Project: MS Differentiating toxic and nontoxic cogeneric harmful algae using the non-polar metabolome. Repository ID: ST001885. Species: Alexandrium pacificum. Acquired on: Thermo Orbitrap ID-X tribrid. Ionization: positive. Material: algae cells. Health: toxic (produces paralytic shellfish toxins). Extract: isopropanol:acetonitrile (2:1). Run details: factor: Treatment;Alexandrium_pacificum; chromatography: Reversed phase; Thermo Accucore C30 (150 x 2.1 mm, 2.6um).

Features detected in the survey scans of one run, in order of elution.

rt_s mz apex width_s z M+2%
405 820.703 6.3e5 4 1 -
405 1018.807 6.2e5 4 1 -
405 864.672 5.9e5 2 - -
405 1020.738 5.8e5 3 - -
405 1039.837 5.7e5 3 - -
406 910.693 3.8e6 2 1 -
406 887.616 3.5e6 3 1 -
406 976.818 2.7e6 4 1 21
406 1218.860 7.3e5 3 1 -
406 1004.791 6.7e5 4 - -
406 792.672 5.9e5 3 - -
406 846.719 5.5e5 8 - -
406 925.733 5.4e5 14 - -
406 1094.787 3.4e6 4 1 28
406 870.661 3.4e6 4 1 -
406 903.564 2.6e6 3 1 19
406 906.740 2.3e6 3 1 9
406 881.706 1.8e6 7 - -
406 905.707 1.8e6 13 - -
406 880.724 1.7e6 3 1 -
406 1382.929 1.5e6 4 1 51
406 857.706 1.0e6 9 1 -
406 1005.795 8.3e5 4 - -
406 719.559 8.0e5 4 - -
406 844.645 5.9e5 5 - -
407 478.389 4.0e6 58 1 -
407 900.729 2.2e6 5 1 -
407 804.672 9.0e5 11 1 -
407 750.559 8.7e5 30 - -
407 950.780 6.9e5 6 1 -
407 845.649 5.6e5 3 - -
407 978.755 3.1e6 4 1 -
407 992.770 2.2e6 3 1 -
407 810.640 1.7e6 5 1 18
407 766.656 1.2e6 4 - -
407 988.739 1.1e6 3 1 -
407 1797.303 6.2e5 3 1 90
407 974.723 5.6e5 3 - -
408 988.818 3.1e6 5 1 23
408 880.703 2.9e6 7 - -
408 896.677 1.9e6 7 1 30
408 1002.833 1.7e6 4 1 -
408 959.687 1.5e6 4 1 17
408 926.745 1.2e6 3 - -
408 740.640 1.1e6 3 - -
408 1847.319 9.7e5 3 1 67
408 173.448 9.5e5 9 - -
408 338.342 6.5e5 47 - -
408 1823.320 5.9e5 3 1 -
408 905.685 5.9e5 5 - -
408 1254.866 5.5e5 3 1 -
408 846.293 5.4e5 2 - -
408 928.758 5.4e5 4 - -
408 944.755 2.8e6 4 1 17
408 1192.933 2.3e6 3 1 35
408 974.744 2.0e6 7 1 -
408 936.707 1.5e6 4 - -
408 913.632 1.5e6 4 1 -
408 1028.849 1.2e6 3 1 36
408 647.459 1.1e6 3 1 -
408 924.729 9.3e5 12 - -
408 508.545 7.7e5 3 - -
408 1282.897 7.3e5 4 1 34
408 279.159 7.1e5 6 - -
408 808.703 5.9e5 9 - -
408 849.701 5.8e5 6 - -
409 1014.833 2.1e6 3 1 22
409 856.703 1.9e6 9 - -
409 1170.818 1.3e6 3 1 -
409 822.719 1.2e6 3 1 -
409 1149.758 1.1e6 3 1 -
409 1000.797 9.6e5 8 1 -
409 809.649 9.5e5 2 - -
409 914.746 8.8e5 3 1 -
409 955.700 8.4e5 5 1 -
409 767.659 7.5e5 3 - -
409 976.797 7.2e5 7 1 -
409 848.698 6.4e5 4 - -
409 792.606 6.4e5 7 - -
409 793.609 5.3e5 3 - -
409 874.714 5.2e5 20 - -
410 994.771 3.4e6 5 1 21
410 887.568 2.9e6 4 1 -
410 1064.849 1.9e6 6 1 -
410 1078.865 1.5e6 3 1 -
410 976.760 1.2e6 6 1 -
410 911.674 1.0e6 3 1 -
410 927.748 8.9e5 4 - -
410 1009.769 7.9e5 4 - -
410 848.734 7.7e5 4 1 -
410 760.624 7.0e5 5 - -
410 1008.765 6.0e5 6 - -
410 1020.823 5.7e5 4 - -
410 1044.771 3.7e6 4 1 26
410 884.734 2.1e6 4 1 -
410 619.527 2.0e6 3 1 -
410 786.640 1.2e6 6 1 -
410 668.583 8.4e5 3 1 -
410 936.677 6.1e5 2 - -
410 1090.864 5.4e5 6 1 -
411 1216.065 2.0e6 2 1 36
411 579.535 1.2e6 3 1 -
411 1211.110 1.1e6 2 - -
411 638.692 9.5e5 3 - -
411 764.640 8.4e5 4 1 106
411 732.614 8.3e5 4 - -
411 1007.289 7.6e5 3 1 79
411 1006.807 7.0e5 3 1 -
411 917.579 5.7e5 3 - -
411 1034.839 5.3e5 7 - -
411 1412.055 5.2e5 2 1 -
411 889.632 3.5e6 3 1 -
411 912.708 3.1e6 3 1 22
411 537.572 2.9e6 3 1 -
411 1070.787 9.1e5 4 1 -
411 834.682 8.6e5 3 1 -
411 1024.854 7.5e5 3 1 -
411 833.706 6.2e5 6 - -
411 1486.170 6.1e5 2 1 -
411 1005.716 6.0e5 7 1 -
411 860.699 5.3e5 4 - -
412 872.677 2.9e6 3 1 23
412 624.677 1.7e6 4 1 -
412 954.776 1.5e6 3 1 -
412 1026.776 1.2e6 7 1 -
412 1202.808 9.6e5 3 1 41
412 640.588 9.2e5 3 - -
412 940.738 7.3e5 7 1 -
412 708.614 7.2e5 3 1 -
412 770.687 6.8e5 3 - -
412 910.749 6.6e5 6 1 -
412 905.764 5.7e5 6 - -
412 931.722 3.4e6 7 - -
412 836.656 1.5e6 6 - -
412 870.740 1.5e6 3 1 -
412 758.630 1.5e6 3 1 -
412 846.661 1.5e6 4 1 -
412 956.734 1.5e6 17 1 -
412 796.703 9.3e5 3 1 -
412 1127.741 7.3e5 4 1 -
412 1801.334 7.3e5 3 1 -
412 572.561 5.1e5 2 - -
413 1148.801 1.9e6 3 1 32
413 656.583 1.8e6 4 1 -
413 1851.350 1.4e6 3 1 74
413 990.755 1.2e6 3 1 -
413 947.695 1.1e6 3 - -
413 902.744 9.9e5 7 1 -
413 173.449 8.8e5 3 - -
413 553.519 7.9e5 4 - -
413 570.546 7.8e5 3 1 -
413 830.666 6.5e5 2 - -
413 831.669 5.6e5 4 - -
413 976.739 5.2e5 3 1 -
413 850.713 1.9e6 4 1 -
413 640.624 1.2e6 4 1 -
413 946.692 1.1e6 3 - -
413 876.729 1.1e6 6 1 -
413 1178.866 8.0e5 3 1 -
413 1749.304 5.4e5 2 1 106
413 924.766 5.4e5 3 - -
413 1857.309 5.4e5 3 - -
414 916.739 3.9e6 3 1 -
414 1022.754 3.4e6 3 1 19
414 820.645 2.3e6 3 1 18
414 872.734 9.1e5 5 1 -
414 888.708 6.5e5 2 - -
414 1381.928 5.5e5 3 - -
414 898.750 5.4e5 4 1 -
414 654.640 5.2e5 3 - -
414 882.719 3.1e6 7 1 -
414 837.601 2.5e6 3 1 -
414 830.687 2.1e6 8 1 -
414 812.656 1.7e6 6 1 33
414 808.645 1.3e6 6 - -
414 952.760 1.2e6 13 - -
414 952.796 1.2e6 4 1 -
414 1011.785 7.7e5 6 - -
414 929.743 7.0e5 4 - -
414 806.687 6.4e5 12 1 -
414 928.739 6.0e5 4 - -
414 1062.797 5.8e5 2 1 -
415 908.734 2.0e6 10 1 -
415 492.405 2.0e6 25 1 -
415 1002.812 1.7e6 6 1 -
415 392.288 1.7e6 21 - -
415 890.687 1.3e6 3 1 -
415 1016.828 1.1e6 4 1 -
415 960.765 1.1e6 5 1 43
415 986.772 8.8e5 6 - -
415 770.630 5.5e5 3 - -
416 937.689 1.5e6 3 1 19
416 834.717 9.7e5 4 - -
416 938.723 7.2e5 5 - -
416 989.721 7.1e5 5 1 -
416 832.703 2.1e6 2 - -
416 835.642 7.9e5 4 1 -
416 1010.781 7.6e5 18 - -
417 1178.917 3.0e6 3 1 30
417 915.648 2.1e6 3 1 18
417 900.729 1.8e6 8 - -
417 994.786 1.7e6 4 1 -
417 871.574 1.3e6 4 1 -
417 914.724 9.2e5 5 - -
417 810.718 9.1e5 4 - -
417 1192.881 8.9e5 3 1 50
417 780.629 7.9e5 5 1 -
417 872.677 2.4e6 3 1 -
417 980.770 2.0e6 8 1 -
417 889.702 1.4e6 3 - -
417 926.745 1.4e6 7 1 -
417 835.722 8.5e5 6 - -
417 1116.880 8.1e5 3 1 -
417 958.777 8.0e5 2 - -
417 738.604 6.9e5 3 - -
417 372.319 5.4e5 13 - -
418 982.750 2.6e6 5 1 -
418 898.692 2.4e6 4 1 38
418 837.658 1.3e6 8 1 -
418 862.672 9.4e5 4 - -
418 768.672 8.4e5 3 - -
418 796.645 5.2e5 6 - -
418 941.663 3.7e6 7 1 -
418 1020.802 3.6e6 7 1 29
418 1044.802 3.3e6 4 1 31
418 964.739 2.6e6 4 1 -
418 988.739 2.3e6 4 1 -
418 946.771 2.2e6 3 1 -
418 794.687 1.3e6 3 1 -
418 860.734 1.3e6 5 - -
418 1016.849 9.9e5 6 1 -
418 976.818 9.4e5 3 1 -
418 810.697 8.9e5 12 1 -
418 1052.828 8.5e5 4 1 -
418 856.682 8.0e5 3 1 -
418 972.707 7.7e5 3 1 -
418 878.745 6.7e5 5 - -
418 1880.384 6.5e5 2 - -
418 880.682 5.7e5 3 - -
418 631.564 5.6e5 4 - -
418 1095.324 5.3e5 2 - -
418 746.630 5.3e5 5 1 -
418 1313.048 5.1e5 4 1 -
418 811.722 5.1e5 4 - -
419 626.608 4.0e6 3 1 7
419 810.661 1.7e6 5 1 19
419 1081.308 1.3e6 3 1 74
419 839.616 3.3e6 3 1 -
419 833.706 2.0e6 7 - -
419 822.661 1.9e6 4 1 21
419 1218.948 6.7e5 4 1 50
419 962.781 5.4e5 3 - -
420 963.705 6.9e5 3 1 -
420 992.791 6.6e5 5 - -
420 890.724 5.5e5 4 1 -
420 1491.137 5.5e5 4 1 62
421 892.703 1.6e6 4 1 -
421 874.691 8.6e5 2 - -
421 1573.967 7.5e5 3 1 77
421 712.588 3.4e6 4 1 10
421 832.703 3.4e6 6 - -
421 1068.820 1.2e6 3 1 -
421 695.561 1.1e6 3 1 -
421 902.781 1.0e6 7 1 -
421 889.690 9.5e5 6 - -
421 863.674 9.4e5 14 - -
421 740.619 8.4e5 7 - -
421 953.764 8.2e5 13 - -
421 954.812 8.2e5 13 1 -
421 905.764 7.4e5 3 - -
421 682.598 6.9e5 3 - -
421 1517.153 6.7e5 3 1 -
421 1042.805 5.6e5 5 1 -
421 969.831 5.2e5 3 - -
422 996.802 3.1e6 4 1 -
422 910.750 2.9e6 5 1 22
422 885.738 2.2e6 14 1 -
422 915.718 2.2e6 3 - -
422 808.703 2.1e6 5 1 -
422 734.630 1.6e6 4 1 -
422 940.739 1.5e6 3 1 -
422 928.739 1.4e6 3 1 -
422 878.781 1.3e6 4 1 -
422 758.630 1.3e6 4 1 -
422 846.661 1.1e6 4 - -
422 943.758 1.1e6 4 - -
422 847.664 9.7e5 3 - -
422 928.797 8.7e5 6 1 -
422 892.796 7.8e5 3 1 -
422 902.745 7.7e5 5 - -
422 993.795 6.8e5 3 - -
422 762.640 6.4e5 15 - -
422 987.783 5.7e5 8 - -
422 917.800 5.2e5 7 - -
422 957.774 3.6e6 4 1 -
422 784.645 3.1e6 4 1 13
422 917.663 2.0e6 4 1 -
422 891.648 1.8e6 6 - -
422 954.776 1.6e6 4 1 -
422 854.724 6.2e5 4 - -
422 1831.381 5.5e5 4 1 -
423 1015.758 1.2e6 3 - -
423 814.671 1.2e6 10 - -
423 918.718 1.1e6 6 1 -
423 836.734 8.5e5 6 1 -
423 952.797 8.4e5 4 1 -
423 1882.400 5.8e5 2 1 -
423 1347.968 5.4e5 3 - -
423 1077.758 5.2e5 3 1 -
423 882.698 3.3e6 4 1 15
423 1056.802 2.7e6 3 1 35
423 898.692 2.4e6 4 - -
423 697.718 1.7e6 3 1 -
423 1070.817 1.7e6 3 1 -
423 991.679 1.7e6 4 1 -
423 1158.818 1.4e6 3 1 34
423 832.682 1.1e6 3 1 -
423 1908.416 8.4e5 2 - -
423 784.703 7.7e5 3 - -
423 711.734 7.6e5 4 1 -
423 1398.937 6.8e5 4 1 -
423 1391.106 6.3e5 3 1 -
423 978.812 6.3e5 4 - -
423 1606.153 6.3e5 3 1 51
423 1399.064 6.1e5 4 - -
423 1857.394 5.1e5 3 - -
424 934.750 3.9e6 6 1 20
424 1224.865 3.8e6 3 1 43
424 884.734 3.6e6 15 - -
424 865.690 1.8e6 5 - -
424 860.734 1.7e6 4 - -
424 1014.755 1.1e6 3 - -
424 772.645 7.7e5 4 1 -
424 1417.122 7.0e5 4 1 64
424 988.796 6.5e5 4 1 -
424 1004.828 5.9e5 5 1 -
424 906.755 4.0e6 8 - -
424 742.635 2.0e6 4 1 -
424 1056.821 1.9e6 4 1 51
424 788.656 1.0e6 10 - -
425 841.632 2.0e6 3 1 -
425 1050.785 1.9e6 4 1 19
425 864.708 1.4e6 4 - -
425 716.619 1.2e6 4 1 -
425 1130.808 1.0e6 2 1 -
425 810.719 8.7e5 5 1 -
425 939.784 7.6e5 3 - -
425 944.734 6.3e5 3 - -
426 893.663 2.3e6 3 1 -
426 1155.327 1.2e6 3 1 81
426 815.675 9.0e5 8 - -
426 862.713 5.8e5 3 1 -
427 972.802 4.2e6 4 1 27
427 760.645 3.5e6 3 1 13
427 916.739 2.1e6 4 1 -
427 990.797 1.6e6 7 1 -
427 830.724 9.1e5 3 1 -
427 789.659 5.3e5 15 - -
427 932.792 5.1e5 7 1 -
427 858.719 3.3e6 13 - -
427 642.603 2.6e6 3 1 -
427 696.614 1.6e6 4 1 -
427 980.771 7.6e5 2 - -
427 766.692 6.5e5 3 - -
427 794.666 6.3e5 3 - -
427 810.637 5.9e5 4 - -
427 647.559 5.9e5 4 - -
427 1809.393 5.5e5 8 1 -
428 1016.770 3.3e6 3 - -
428 950.723 2.2e6 4 1 22
428 878.745 2.0e6 3 1 22
428 904.760 1.7e6 4 1 17
428 983.790 1.3e6 4 - -
428 996.801 1.1e6 4 1 -
428 854.745 1.1e6 3 1 -
428 1859.410 1.1e6 3 1 59
428 864.708 6.6e5 2 - -
428 993.694 4.1e6 4 1 -
428 920.771 2.2e6 7 1 -
428 891.706 1.3e6 6 1 -
428 839.686 1.2e6 3 - -
428 840.687 1.1e6 9 - -
428 1018.777 1.1e6 3 - -
428 1341.079 1.0e6 4 1 62
428 1909.428 8.7e5 3 1 109
428 889.797 7.5e5 3 - -
428 995.789 7.3e5 4 - -
428 1044.802 6.7e5 3 - -
428 1030.786 6.2e5 4 1 -
428 565.603 5.8e5 3 - -
428 1960.448 5.2e5 3 - -
429 684.614 3.7e6 4 1 -
429 1082.836 3.6e6 4 1 -
429 907.758 2.5e6 4 1 -
429 1519.169 2.3e6 4 1 64
429 834.719 1.6e6 9 - -
429 1018.865 1.5e6 3 1 -
429 1494.157 1.4e6 3 1 -
429 754.692 1.1e6 4 1 -
429 1070.836 1.1e6 4 1 -
